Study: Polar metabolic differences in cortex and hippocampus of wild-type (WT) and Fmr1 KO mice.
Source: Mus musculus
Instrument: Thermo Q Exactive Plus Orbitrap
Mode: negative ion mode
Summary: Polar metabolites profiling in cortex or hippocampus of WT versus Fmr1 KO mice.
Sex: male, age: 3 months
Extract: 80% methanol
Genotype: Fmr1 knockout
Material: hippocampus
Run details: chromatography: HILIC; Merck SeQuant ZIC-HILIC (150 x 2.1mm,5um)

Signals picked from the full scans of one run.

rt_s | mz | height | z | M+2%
589 | 185.117 | 8.6e4 | - | -
589 | 374.957 | 8.4e4 | - | -
589 | 223.001 | 8.3e4 | - | -
589 | 472.934 | 7.7e4 | - | -
590 | 133.062 | 2.2e5 | - | -
590 | 738.985 | 2.0e5 | - | -
590 | 415.846 | 1.8e5 | - | -
590 | 232.902 | 9.8e4 | - | -
590 | 641.008 | 1.6e5 | 1 | -
590 | 298.859 | 8.1e4 | - | -
591 | 133.008 | 7.5e5 | - | -
591 | 435.119 | 3.0e5 | - | -
591 | 152.995 | 2.6e5 | - | -
591 | 224.032 | 2.2e5 | - | -
591 | 298.046 | 2.1e5 | - | -
591 | 96.978 | 1.9e5 | - | -
591 | 494.000 | 1.8e5 | - | -
591 | 543.030 | 1.7e5 | - | -
591 | 387.117 | 1.7e5 | - | -
591 | 396.023 | 1.2e5 | - | -
591 | 163.024 | 1.0e5 | - | -
591 | 80.964 | 9.7e4 | - | -
591 | 230.991 | 9.6e4 | - | -
591 | 449.153 | 8.7e4 | - | -
591 | 138.019 | 7.8e4 | - | -
593 | 266.088 | 4.0e5 | 1 | -
593 | 231.098 | 3.1e5 | 1 | -
593 | 272.078 | 1.6e5 | - | -
593 | 96.938 | 1.5e5 | - | -
593 | 257.239 | 9.9e4 | - | -
593 | 185.154 | 7.3e4 | - | -
594 | 96.972 | 5.1e5 | - | -
594 | 107.035 | 4.3e5 | - | -
594 | 109.039 | 2.6e5 | - | -
594 | 89.026 | 1.8e5 | - | -
594 | 136.948 | 1.8e5 | - | -
594 | 277.026 | 1.1e5 | - | -
594 | 201.113 | 7.3e4 | - | -
594 | 89.050 | 7.1e4 | - | -
596 | 173.081 | 4.3e5 | - | -
596 | 210.007 | 2.0e5 | - | -
596 | 83.024 | 1.6e5 | - | -
596 | 462.102 | 9.5e4 | - | -
596 | 260.125 | 8.3e4 | - | -
596 | 351.038 | 1.7e5 | 1 | -
596 | 231.031 | 7.0e4 | - | -
597 | 625.934 | 5.6e5 | 1 | 18
597 | 238.977 | 4.1e5 | - | -
597 | 133.020 | 3.8e5 | - | -
597 | 156.066 | 8.1e4 | - | -
597 | 280.013 | 7.3e4 | - | -
597 | 290.981 | 3.9e5 | - | -
597 | 348.026 | 1.1e5 | - | -
597 | 423.161 | 6.8e4 | - | -
598 | 88.039 | 7.6e5 | - | -
598 | 199.001 | 7.3e5 | - | -
598 | 266.968 | 6.8e5 | - | -
598 | 387.010 | 2.9e5 | - | -
598 | 132.963 | 2.4e5 | - | -
598 | 308.992 | 2.3e5 | - | -
598 | 133.024 | 1.9e5 | - | -
598 | 157.086 | 1.6e5 | - | -
598 | 296.978 | 1.4e5 | - | -
598 | 237.980 | 1.4e5 | - | -
598 | 429.020 | 1.0e5 | - | -
598 | 148.006 | 8.4e4 | - | -
598 | 253.998 | 8.4e4 | - | -
599 | 259.013 | 1.8e5 | - | -
599 | 386.969 | 1.4e5 | 1 | -
599 | 339.200 | 9.7e4 | - | -
599 | 489.042 | 7.4e4 | - | -
600 | 133.009 | 5.8e5 | - | -
600 | 349.022 | 3.8e5 | 1 | -
600 | 75.007 | 2.9e5 | - | -
600 | 189.003 | 2.5e5 | - | -
600 | 338.989 | 1.9e5 | - | -
600 | 133.064 | 1.4e5 | - | -
600 | 471.045 | 7.9e4 | - | -
600 | 368.999 | 7.7e4 | - | -
600 | 399.010 | 7.1e4 | - | -
600 | 325.184 | 1.9e5 | 1 | -
600 | 545.969 | 1.2e5 | 1 | -
600 | 435.054 | 9.0e4 | - | -
600 | 379.069 | 8.4e4 | - | -
601 | 263.475 | 7.9e5 | 2 | -
601 | 320.067 | 4.2e5 | - | -
601 | 193.035 | 2.1e5 | - | -
601 | 132.998 | 2.0e5 | - | -
601 | 397.079 | 1.3e5 | - | -
601 | 398.956 | 1.2e5 | - | -
601 | 138.952 | 1.1e5 | - | -
601 | 314.065 | 1.1e5 | - | -
601 | 203.067 | 9.5e4 | - | -
601 | 316.954 | 8.9e4 | - | -
601 | 459.031 | 7.8e4 | - | -
601 | 90.970 | 7.4e4 | - | -
602 | 337.078 | 2.7e5 | - | -
602 | 417.021 | 1.8e5 | - | -
602 | 661.074 | 1.1e5 | 1 | -
602 | 265.148 | 9.1e4 | - | -
603 | 708.022 | 2.5e5 | - | -
603 | 177.040 | 2.3e5 | - | -
603 | 97.028 | 2.1e5 | - | -
603 | 133.028 | 1.7e5 | - | -
603 | 353.507 | 1.5e5 | - | -
603 | 264.474 | 1.4e5 | - | -
603 | 225.984 | 1.3e5 | - | -
603 | 300.979 | 1.3e5 | - | -
603 | 170.996 | 1.2e5 | - | -
603 | 316.034 | 1.2e5 | - | -
603 | 83.012 | 1.2e5 | - | -
603 | 392.904 | 1.0e5 | - | -
603 | 235.013 | 1.0e5 | - | -
603 | 917.481 | 8.0e4 | - | -
603 | 311.169 | 2.0e5 | - | -
603 | 482.102 | 1.0e5 | - | -
603 | 274.141 | 7.6e4 | - | -
604 | 652.047 | 7.3e5 | 1 | 6
604 | 141.018 | 6.4e5 | - | -
604 | 99.007 | 5.8e5 | - | -
604 | 101.023 | 4.4e5 | - | -
604 | 312.464 | 2.9e5 | 1 | -
604 | 285.019 | 2.4e5 | - | -
604 | 529.956 | 2.0e5 | - | -
604 | 211.001 | 1.7e5 | - | -
604 | 329.021 | 1.6e5 | - | -
604 | 143.034 | 1.4e5 | - | -
604 | 252.490 | 1.3e5 | - | -
604 | 297.153 | 1.2e5 | - | -
604 | 133.021 | 1.2e5 | - | -
604 | 326.934 | 1.0e5 | - | -
604 | 324.032 | 8.8e4 | - | -
604 | 188.019 | 7.3e4 | - | -
604 | 141.263 | 7.0e4 | - | -
604 | 421.103 | 6.8e4 | - | -
604 | 609.088 | 1.5e5 | - | -
604 | 546.503 | 1.2e5 | 2 | -
604 | 346.987 | 8.1e4 | - | -
604 | 342.522 | 7.6e4 | - | -
606 | 279.566 | 6.6e5 | 2 | -
606 | 96.008 | 4.7e5 | - | -
606 | 272.000 | 4.0e5 | - | -
606 | 225.061 | 4.0e5 | - | -
606 | 159.029 | 3.7e5 | - | -
606 | 219.036 | 2.7e5 | - | -
606 | 593.124 | 2.7e5 | 1 | -
606 | 201.037 | 2.7e5 | - | -
606 | 299.015 | 2.5e5 | - | -
606 | 113.023 | 2.3e5 | - | -
606 | 367.105 | 1.9e5 | 1 | -
606 | 205.052 | 1.5e5 | - | -
606 | 156.066 | 1.4e5 | - | -
606 | 96.973 | 1.1e5 | - | -
606 | 118.021 | 8.0e4 | - | -
606 | 165.018 | 7.8e4 | - | -
606 | 74.992 | 7.2e4 | - | -
606 | 668.148 | 1.7e5 | - | -
606 | 357.070 | 1.4e5 | - | -
606 | 314.880 | 7.9e4 | - | -
607 | 359.120 | 7.8e5 | 1 | -
607 | 179.047 | 4.6e5 | - | -
607 | 503.092 | 4.4e5 | 1 | -
607 | 159.065 | 3.9e5 | - | -
607 | 308.978 | 2.0e5 | - | -
607 | 372.052 | 1.7e5 | - | -
607 | 109.039 | 1.2e5 | - | -
607 | 425.006 | 8.4e4 | - | -
607 | 330.050 | 8.3e4 | - | -
607 | 421.066 | 7.6e4 | - | -
607 | 406.183 | 9.0e4 | - | -
608 | 314.019 | 3.7e5 | - | -
608 | 317.099 | 3.4e5 | - | -
608 | 565.084 | 2.2e5 | - | -
608 | 349.054 | 2.2e5 | 1 | -
608 | 215.032 | 1.7e5 | - | -
608 | 453.020 | 1.5e5 | - | -
608 | 226.996 | 1.2e5 | - | -
608 | 587.030 | 1.2e5 | - | -
608 | 221.012 | 1.1e5 | - | -
608 | 210.007 | 8.3e4 | - | -
609 | 443.016 | 5.4e5 | - | -
609 | 373.035 | 2.3e5 | - | -
609 | 623.134 | 1.9e5 | - | -
609 | 285.088 | 1.7e5 | - | -
609 | 306.091 | 1.2e5 | - | -
610 | 75.007 | 5.3e5 | - | -
610 | 189.051 | 4.2e5 | - | -
610 | 149.045 | 1.9e5 | - | -
610 | 533.103 | 1.8e5 | 1 | -
610 | 80.964 | 1.5e5 | - | -
610 | 743.072 | 1.5e5 | - | -
610 | 154.061 | 1.2e5 | - | -
610 | 179.132 | 1.1e5 | - | -
610 | 394.067 | 3.0e5 | - | -
610 | 309.506 | 2.3e5 | - | -
610 | 282.522 | 2.2e5 | - | -
610 | 620.020 | 1.9e5 | - | -
610 | 522.042 | 1.3e5 | - | -
611 | 287.078 | 4.1e5 | 1 | -
611 | 303.065 | 3.3e5 | - | -
